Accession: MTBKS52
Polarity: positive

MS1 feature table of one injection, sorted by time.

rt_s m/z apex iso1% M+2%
1005 401.908 1.5e1 - -
1006 604.532 6.7e1 - -
1006 642.540 3.8e1 - -
1006 577.501 3.7e1 - -
1006 553.516 2.6e1 - -
1006 542.534 2.1e1 - -
1006 566.519 7.0e1 - -
1006 672.576 4.8e1 68 -
1006 615.514 3.2e1 - -
1006 627.507 2.8e1 - -
1006 762.624 1.8e1 - -
1007 662.593 7.5e1 - -
1007 656.543 4.1e1 - -
1007 675.588 3.7e1 - -
1007 685.576 2.5e1 - -
1007 102.095 2.3e1 - -
1007 513.482 1.6e1 - -
1007 365.856 1.6e1 - -
1007 749.658 1.5e1 - -
1007 602.512 5.4e1 - -
1007 534.459 4.3e1 - -
1007 614.509 4.0e1 - -
1007 158.962 3.8e1 - -
1007 716.631 3.0e1 - -
1007 518.420 2.2e1 - -
1007 543.080 2.1e1 - -
1008 182.187 3.2e1 - -
1008 686.608 3.1e1 - -
1008 712.625 2.9e1 - -
1008 821.462 1.5e1 - -
1008 541.086 6.4e1 - -
1008 593.530 5.0e1 - -
1008 619.541 4.2e1 - -
1008 668.564 3.6e1 - -
1008 124.090 1.7e1 - -
1009 554.521 6.6e1 - -
1009 672.589 4.5e1 - -
1009 651.606 4.5e1 - -
1009 526.499 4.3e1 - -
1009 680.643 3.1e1 - -
1009 742.652 2.1e1 - -
1009 480.426 1.7e1 - -
1009 624.577 6.0e1 - -
1009 638.594 6.0e1 - -
1009 799.609 4.1e1 - -
1009 520.447 3.2e1 - -
1009 129.989 3.1e1 - -
1009 744.640 2.6e1 - -
1009 571.445 2.2e1 - -
1010 578.517 8.5e1 - -
1010 617.530 4.9e1 - -
1010 647.569 4.6e1 - -
1010 652.617 4.4e1 - -
1010 659.562 3.7e1 - -
1010 215.120 2.8e1 - -
1010 634.577 7.3e1 - -
1010 572.476 2.7e1 - -
1010 186.140 1.9e1 - -
1011 668.582 4.5e1 - -
1011 589.491 4.4e1 - -
1011 603.503 3.9e1 - -
1011 688.601 4.9e1 - -
1011 548.470 4.7e1 - -
1011 643.543 4.4e1 - -
1011 694.624 4.4e1 - -
1011 538.132 3.4e1 - -
1011 532.446 2.9e1 - -
1011 598.599 2.1e1 - -
1012 616.530 6.2e1 - -
1012 581.529 6.2e1 - -
1012 596.567 5.8e1 - -
1012 644.551 5.3e1 - -
1012 690.619 4.9e1 - -
1012 524.478 4.2e1 - -
1012 567.526 3.5e1 - -
1012 641.524 2.6e1 - -
1012 647.576 5.2e1 - -
1012 663.589 4.6e1 - -
1012 601.506 3.1e1 - -
1012 493.415 1.6e1 - -
1013 692.626 5.2e1 - -
1013 591.512 4.9e1 - -
1013 670.562 3.6e1 - -
1013 758.664 1.9e1 - -
1013 103.963 1.5e1 - -
1013 672.577 4.9e1 - -
1013 602.520 4.9e1 - -
1013 633.554 4.8e1 - -
1013 579.512 4.6e1 - -
1013 702.625 4.3e1 - -
1013 537.467 3.9e1 - -
1013 675.600 3.6e1 - -
1013 645.556 3.5e1 - -
1014 566.517 7.2e1 - -
1014 568.533 7.0e1 40 -
1014 621.551 6.0e1 - -
1014 226.948 5.5e1 - -
1014 602.509 5.4e1 - -
1014 588.501 5.2e1 - -
1014 563.478 4.8e1 - -
